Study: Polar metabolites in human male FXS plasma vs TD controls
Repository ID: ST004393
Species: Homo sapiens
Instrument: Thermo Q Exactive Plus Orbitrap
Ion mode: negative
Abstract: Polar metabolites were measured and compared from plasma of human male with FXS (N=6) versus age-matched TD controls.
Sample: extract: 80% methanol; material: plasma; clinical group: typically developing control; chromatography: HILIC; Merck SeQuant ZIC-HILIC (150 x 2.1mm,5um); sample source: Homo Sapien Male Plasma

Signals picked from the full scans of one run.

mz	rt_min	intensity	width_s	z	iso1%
160.097	7.08	9.2e4	9	-	-
131.090	7.08	8.4e4	11	-	-
140.985	7.08	7.8e4	14	-	-
114.027	7.08	7.1e4	13	-	-
222.098	7.10	3.3e5	15	-	-
308.996	7.10	1.6e5	6	-	-
173.008	7.10	1.0e5	13	-	-
236.077	7.10	8.9e4	8	-	-
167.088	7.10	8.2e4	11	-	-
303.058	7.11	5.6e5	9	1	12
287.052	7.11	1.5e5	9	-	-
297.022	7.11	1.1e5	7	-	-
91.029	7.13	7.4e5	7	-	-
166.012	7.13	7.0e5	18	-	-
182.031	7.13	6.8e5	11	-	-
181.000	7.13	4.7e5	13	-	-
133.051	7.13	4.5e5	6	-	-
165.005	7.13	4.0e5	14	-	-
139.025	7.13	2.5e5	10	-	-
103.002	7.13	1.7e5	17	-	-
108.038	7.13	1.7e5	16	-	-
94.976	7.13	1.6e5	6	-	-
171.077	7.13	1.3e5	14	-	-
87.019	7.13	1.1e5	11	-	-
161.082	7.13	1.1e5	16	-	-
238.007	7.13	1.0e5	9	-	-
211.073	7.13	9.3e4	16	-	-
126.027	7.13	9.3e4	10	-	-
102.027	7.13	8.8e4	9	-	-
366.109	7.13	8.6e4	7	-	-
315.094	7.13	8.5e4	6	-	-
132.038	7.13	8.2e4	9	-	-
139.039	7.13	7.3e4	23	-	-
316.981	7.13	1.4e5	10	1	9
322.083	7.13	7.7e4	9	-	-
85.028	7.15	4.1e5	43	-	-
239.003	7.15	3.6e5	9	-	-
367.105	7.15	2.6e5	9	1	18
361.008	7.15	2.2e5	7	1	11
166.951	7.15	1.8e5	17	-	-
165.019	7.15	1.7e5	57	-	-
157.086	7.15	9.4e4	23	-	-
136.039	7.15	9.1e4	47	-	-
169.020	7.15	7.8e4	10	-	-
94.950	7.15	7.5e4	41	-	-
290.088	7.15	7.0e4	10	-	-
323.079	7.16	2.1e5	9	-	-
107.036	7.17	7.1e5	6	-	-
189.002	7.20	4.7e5	14	-	-
94.983	7.20	1.9e5	14	-	-
216.036	7.20	1.6e5	10	-	-
493.213	7.20	1.1e5	7	1	28
163.024	7.20	1.1e5	10	-	-
222.978	7.20	7.7e4	13	-	-
134.035	7.22	8.8e5	7	-	-
258.982	7.22	8.7e5	9	1	8
122.035	7.22	8.6e5	7	-	-
357.032	7.22	8.3e5	13	1	12
121.040	7.22	8.2e5	18	-	-
136.051	7.22	7.9e5	7	-	-
133.051	7.22	7.9e5	6	-	-
92.024	7.22	7.7e5	7	-	-
159.067	7.22	7.4e5	7	-	-
105.045	7.22	6.9e5	9	-	-
252.884	7.22	6.7e5	10	-	-
124.050	7.22	5.5e5	7	-	-
124.014	7.22	4.7e5	17	-	-
108.019	7.22	4.5e5	6	-	-
189.077	7.22	4.0e5	7	-	-
120.065	7.22	3.9e5	17	-	-
110.035	7.22	3.8e5	9	-	-
177.077	7.22	3.8e5	7	-	-
144.056	7.22	3.8e5	7	-	-
172.062	7.22	3.6e5	7	-	-
160.051	7.22	3.6e5	7	-	-
137.035	7.22	3.2e5	14	-	-
146.035	7.22	2.9e5	7	-	-
173.082	7.22	2.8e5	17	-	-
183.015	7.22	2.6e5	13	-	-
152.046	7.22	2.3e5	7	-	-
183.067	7.22	2.2e5	7	-	-
97.039	7.22	2.2e5	6	-	-
133.040	7.22	2.1e5	7	-	-
160.062	7.22	2.0e5	6	-	-
164.046	7.22	2.0e5	6	-	-
185.082	7.22	2.0e5	7	-	-
96.055	7.22	2.0e5	7	-	-
164.082	7.22	1.9e5	10	-	-
188.057	7.22	1.8e5	7	-	-
138.030	7.22	1.8e5	9	-	-
150.030	7.22	1.8e5	6	-	-
94.003	7.22	1.7e5	6	-	-
191.056	7.22	1.7e5	7	-	-
135.067	7.22	1.5e5	6	-	-
165.077	7.22	1.5e5	6	-	-
211.073	7.22	1.5e5	6	-	-
123.019	7.22	1.5e5	6	-	-
120.019	7.22	1.5e5	7	-	-
178.061	7.22	1.4e5	7	-	-
166.061	7.22	1.4e5	6	-	-
199.062	7.22	1.3e5	6	-	-
97.003	7.22	1.3e5	6	-	-
162.077	7.22	1.2e5	6	-	-
479.197	7.22	1.2e5	10	1	27
204.088	7.22	1.1e5	6	-	-
185.046	7.22	9.9e4	10	-	-
135.019	7.22	9.5e4	6	-	-
213.078	7.22	9.5e4	6	-	-
197.082	7.22	8.2e4	6	-	-
123.030	7.22	8.1e4	9	-	-
153.030	7.22	8.0e4	14	-	-
178.072	7.22	7.3e4	6	-	-
137.071	7.22	7.2e4	16	-	-
251.105	7.23	7.9e4	9	-	-
118.040	7.25	9.0e5	7	-	-
254.882	7.25	7.6e5	10	-	-
158.046	7.25	2.5e5	7	-	-
119.024	7.25	2.5e5	6	-	-
190.073	7.25	2.2e5	6	-	-
196.062	7.25	1.5e5	7	-	-
161.082	7.25	1.5e5	6	-	-
108.055	7.25	1.5e5	7	-	-
174.066	7.25	1.5e5	7	-	-
156.056	7.25	1.5e5	9	-	-
547.042	7.25	1.4e5	11	1	21
89.013	7.25	1.4e5	6	-	-
94.991	7.25	1.3e5	7	-	-
119.060	7.25	1.3e5	7	-	-
169.051	7.25	1.1e5	6	-	-
158.035	7.25	1.1e5	6	-	-
148.062	7.25	9.9e4	6	-	-
95.013	7.25	9.8e4	13	-	-
164.038	7.25	9.2e4	14	-	-
91.029	7.27	7.3e5	9	-	-
158.071	7.27	8.4e4	6	-	-
141.018	7.29	4.0e5	23	-	-
140.918	7.29	2.9e5	13	-	-
289.996	7.29	1.2e5	10	1	7
109.028	7.29	7.8e4	6	-	-
245.114	7.29	7.5e4	14	-	-
102.055	7.32	8.8e5	14	-	-
90.970	7.32	7.0e5	6	-	-
180.066	7.32	6.2e5	6	-	-
221.842	7.32	4.4e5	3	-	-
301.769	7.32	3.9e5	2	-	-
136.862	7.32	3.6e5	4	-	-
297.823	7.32	3.4e5	4	-	-
142.916	7.32	2.9e5	13	-	-
222.764	7.32	2.6e5	4	-	-
299.820	7.32	2.4e5	4	-	-
74.992	7.32	2.0e5	13	-	-
174.954	7.32	1.5e5	6	-	-
97.180	7.32	1.2e5	7	-	-
143.070	7.32	8.7e4	7	-	-
300.685	7.34	7.0e5	7	-	-
298.987	7.34	4.4e5	10	1	15
222.773	7.34	2.5e5	10	-	-
266.724	7.34	2.3e5	7	-	-
212.075	7.34	1.6e5	320	-	-
224.979	7.34	1.4e5	7	-	-
221.775	7.34	1.3e5	4	-	-
270.927	7.34	8.5e4	7	-	-
133.050	7.36	5.3e5	16	-	-
219.778	7.36	4.0e5	10	-	-
210.078	7.36	1.9e5	6	-	-
213.089	7.36	1.9e5	9	-	-
212.094	7.36	1.9e5	6	-	-
164.046	7.36	1.7e5	11	-	-
94.976	7.36	1.5e5	20	-	-
176.046	7.36	1.2e5	6	-	-
133.059	7.36	1.2e5	9	-	-
191.093	7.36	1.0e5	9	-	-
165.077	7.36	7.9e4	9	-	-
167.057	7.36	7.8e4	6	-	-
75.007	7.39	8.7e5	14	-	-
134.894	7.39	7.5e5	21	-	-
175.827	7.39	6.8e5	10	-	-
260.980	7.39	4.0e5	7	-	-
178.822	7.39	3.4e5	9	-	-
119.024	7.39	1.6e5	9	-	-
211.073	7.39	1.3e5	6	-	-
167.836	7.39	1.3e5	7	-	-
178.826	7.39	1.1e5	7	-	-
255.882	7.39	9.8e4	7	-	-
167.034	7.39	9.5e4	7	-	-
219.087	7.39	9.4e4	9	-	-
96.008	7.39	9.1e4	9	-	-
117.055	7.39	8.5e4	6	-	-
271.057	7.39	7.1e4	16	-	-
255.047	7.39	2.2e5	14	1	9
136.032	7.41	5.1e5	9	-	-
167.013	7.41	3.7e5	10	-	-
173.008	7.41	2.8e5	9	-	-
328.169	7.41	9.2e4	20	-	-
239.003	7.42	9.5e4	9	-	-
98.966	7.44	7.4e5	9	-	-
233.078	7.44	6.5e5	11	1	15
94.924	7.44	6.3e5	7	-	-
332.860	7.44	3.4e5	20	1	18
167.027	7.44	3.4e5	9	-	-
189.087	7.44	3.3e5	11	-	-
330.862	7.44	2.9e5	19	1	21
184.822	7.44	2.6e5	7	-	-
180.826	7.44	2.6e5	9	-	-
136.891	7.44	2.5e5	21	-	-
177.040	7.44	1.9e5	14	-	-
166.952	7.44	1.3e5	6	-	-
163.024	7.44	1.2e5	14	-	-
130.956	7.44	1.1e5	10	-	-
171.138	7.44	9.6e4	13	-	-
253.884	7.44	8.2e4	9	-	-
192.087	7.46	7.3e5	14	-	-
215.067	7.46	6.9e5	13	-	-
182.824	7.46	5.4e5	9	-	-
91.029	7.46	4.3e5	7	-	-
201.077	7.46	1.6e5	9	-	-
166.061	7.46	1.2e5	11	-	-
364.023	7.46	9.5e4	13	-	-
151.061	7.46	9.3e4	7	-	-
135.894	7.46	7.4e4	13	-	-
136.876	7.48	5.8e5	11	-	-
138.874	7.48	5.0e5	11	-	-
211.931	7.48	3.4e5	14	-	-
212.928	7.48	2.4e5	13	-	-
140.871	7.48	1.9e5	10	-	-
362.027	7.48	1.6e5	11	-	-
167.833	7.48	1.5e5	13	-	-
78.958	7.48	9.8e4	7	-	-
286.048	7.49	1.9e5	6	-	-
289.070	7.49	1.6e5	9	-	-
260.918	7.49	9.9e4	9	-	-
161.841	7.51	3.1e5	13	-	-
157.036	7.51	2.7e5	10	-	-
197.022	7.51	2.3e5	17	-	-
259.921	7.51	2.1e5	9	1	21
247.093	7.51	1.5e5	7	-	-
346.879	7.51	1.5e5	7	1	23
148.863	7.51	1.5e5	13	-	-
335.902	7.51	1.3e5	11	-	-
197.957	7.51	8.4e4	6	-	-
315.905	7.51	7.6e4	10	-	-
377.086	7.51	4.2e5	13	1	13
329.923	7.51	2.4e5	9	-	-
290.906	7.51	1.6e5	9	-	-
252.942	7.51	6.9e4	9	-	-
249.024	7.51	6.8e4	10	-	-
287.912	7.53	7.4e5	9	1	12
310.902	7.53	6.6e5	7	-	-
276.932	7.53	6.2e5	10	-	-
363.023	7.53	5.4e5	11	-	-
246.057	7.53	5.0e5	15	-	-
364.889	7.53	4.7e5	7	1	25
336.899	7.53	4.6e5	11	1	24
144.869	7.53	4.5e5	13	-	-
234.921	7.53	4.5e5	10	-	-
146.866	7.53	4.1e5	14	-	-
198.954	7.53	4.0e5	10	-	-
346.891	7.53	3.3e5	7	1	17
268.902	7.53	3.0e5	9	-	-
311.912	7.53	2.8e5	10	-	-
257.925	7.53	2.6e5	9	-	-
370.869	7.53	2.4e5	7	1	26
207.068	7.53	2.2e5	11	-	-
248.054	7.53	2.0e5	13	-	-
186.088	7.53	1.9e5	10	-	-
275.935	7.53	1.8e5	9	-	-
270.899	7.53	1.6e5	8	-	-
311.902	7.53	1.4e5	7	-	-
277.931	7.53	1.3e5	9	-	-
239.115	7.53	1.2e5	10	-	-
510.877	7.53	1.1e5	7	-	-
130.035	7.53	1.0e5	14	-	-
295.026	7.53	1.0e5	10	-	-
371.009	7.53	1.0e5	10	-	-
396.866	7.53	1.0e5	10	1	34
484.880	7.53	8.7e4	10	1	23
389.020	7.53	8.3e4	9	-	-
156.042	7.53	7.3e4	9	-	-
233.924	7.53	6.9e5	10	1	10
302.066	7.53	6.8e5	17	1	14
292.892	7.53	4.6e5	7	-	-
267.035	7.53	1.6e5	10	-	-
441.001	7.53	1.1e5	9	1	19
293.891	7.53	8.8e4	9	-	-
294.888	7.53	7.3e4	7	-	-
278.929	7.53	7.2e4	10	-	-
442.867	7.53	6.9e4	7	-	-
163.839	7.55	6.4e5	13	-	-
162.842	7.55	6.3e5	11	-	-
164.839	7.55	5.3e5	10	-	-
159.844	7.55	2.8e5	13	-	-
134.883	7.55	2.7e5	10	-	-
196.064	7.55	2.4e5	20	-	-
145.061	7.55	2.3e5	14	-	-
96.921	7.55	2.1e5	11	-	-
166.835	7.55	1.9e5	11	-	-
84.942	7.55	1.4e5	48	-	-
174.954	7.55	1.3e5	10	-	-
221.049	7.55	1.3e5	11	-	-
210.939	7.55	1.1e5	13	-	-
138.019	7.55	9.1e4	14	-	-
196.975	7.55	9.1e4	13	-	-
223.028	7.55	8.7e4	11	-	-
230.904	7.55	8.2e4	7	-	-
165.837	7.58	6.3e5	13	-	-
290.088	7.58	6.1e5	6	1	11
115.002	7.58	6.0e5	29	-	-
112.984	7.58	5.7e5	131	-	-
129.031	7.58	4.3e5	53	-	-
245.043	7.58	4.2e5	14	1	5
116.034	7.58	2.8e5	31	-	-
191.019	7.58	2.2e5	13	-	-
158.081	7.58	1.3e5	21	-	-
361.091	7.58	1.3e5	11	1	11
279.039	7.58	1.2e5	13	-	-
150.041	7.58	1.1e5	31	-	-
268.801	7.58	8.2e4	14	-	-
266.804	7.58	7.3e4	10	-	-
136.039	7.58	6.9e4	6	-	-
326.065	7.58	2.0e5	7	1	9
236.077	7.58	1.1e5	10	-	-
91.029	7.60	6.4e5	7	-	-
250.093	7.60	5.2e5	9	1	13
107.024	7.60	4.4e5	24	-	-
280.104	7.60	3.7e5	11	1	11
110.035	7.60	3.5e5	13	-	-
191.056	7.60	3.0e5	20	-	-
116.024	7.60	2.9e5	9	-	-
105.018	7.60	2.6e5	46	-	-
138.066	7.60	2.0e5	28	-	-
170.023	7.60	1.9e5	6	-	-
132.019	7.60	1.4e5	19	-	-
162.077	7.60	1.3e5	31	-	-
138.030	7.60	1.3e5	11	-	-
275.054	7.60	1.3e5	15	-	-
176.057	7.60	1.2e5	10	-	-
223.073	7.60	1.2e5	7	-	-
269.116	7.60	1.2e5	6	-	-
187.097	7.60	1.2e5	26	-	-
371.137	7.60	1.0e5	14	-	-
152.883	7.60	1.0e5	14	-	-
267.100	7.60	9.1e4	7	-	-
227.069	7.60	8.4e4	7	-	-
197.093	7.60	7.9e4	7	-	-
168.077	7.60	7.2e4	9	-	-
319.007	7.61	3.9e5	9	1	18
282.034	7.61	1.1e5	14	-	-
318.010	7.61	1.1e5	8	-	-
368.125	7.61	8.6e4	9	-	-
203.067	7.63	8.9e5	19	-	-
124.050	7.63	4.2e5	26	-	-
369.121	7.63	3.9e5	6	1	17
177.077	7.63	3.6e5	20	-	-
133.040	7.63	3.5e5	10	-	-
169.833	7.63	2.2e5	21	-	-
260.980	7.63	2.0e5	9	-	-
137.023	7.63	1.2e5	40	-	-
164.071	7.63	1.1e5	33	-	-
150.886	7.63	9.4e4	14	-	-
120.995	7.63	8.5e4	7	-	-
258.982	7.63	1.7e5	7	-	-
92.024	7.65	8.3e5	13	-	-
147.067	7.65	6.7e5	13	-	-
186.078	7.65	6.4e5	28	-	-
150.066	7.65	5.4e5	26	-	-
162.066	7.65	5.4e5	9	-	-
172.062	7.65	5.1e5	9	-	-
187.062	7.65	5.0e5	9	-	-
189.077	7.65	4.8e5	14	-	-
144.056	7.65	4.5e5	9	-	-
198.078	7.65	4.5e5	14	-	-
160.051	7.65	4.1e5	26	-	-
214.073	7.65	3.9e5	9	-	-
216.088	7.65	3.7e5	30	-	-
108.019	7.65	3.7e5	14	-	-
82.040	7.65	3.6e5	24	-	-
213.089	7.65	3.3e5	10	-	-
228.089	7.65	3.2e5	3	-	-
173.082	7.65	3.1e5	27	-	-
183.067	7.65	3.0e5	7	-	-
201.077	7.65	2.9e5	10	-	-
158.046	7.65	2.7e5	24	-	-
210.078	7.65	2.7e5	21	-	-
166.061	7.65	2.4e5	10	-	-
150.030	7.65	2.4e5	13	-	-
135.055	7.65	2.4e5	24	-	-
225.089	7.65	2.4e5	3	-	-
152.046	7.65	2.4e5	24	-	-
120.019	7.65	2.2e5	7	-	-
161.082	7.65	2.2e5	13	-	-
200.093	7.65	2.2e5	20	-	-
188.057	7.65	2.1e5	29	-	-
151.062	7.65	2.0e5	6	-	-
123.019	7.65	2.0e5	24	-	-
185.082	7.65	2.0e5	17	-	-
191.093	7.65	1.9e5	10	-	-
232.083	7.65	1.8e5	6	-	-
243.100	7.65	1.8e5	3	-	-
169.051	7.65	1.7e5	7	-	-
230.105	7.65	1.7e5	3	-	-
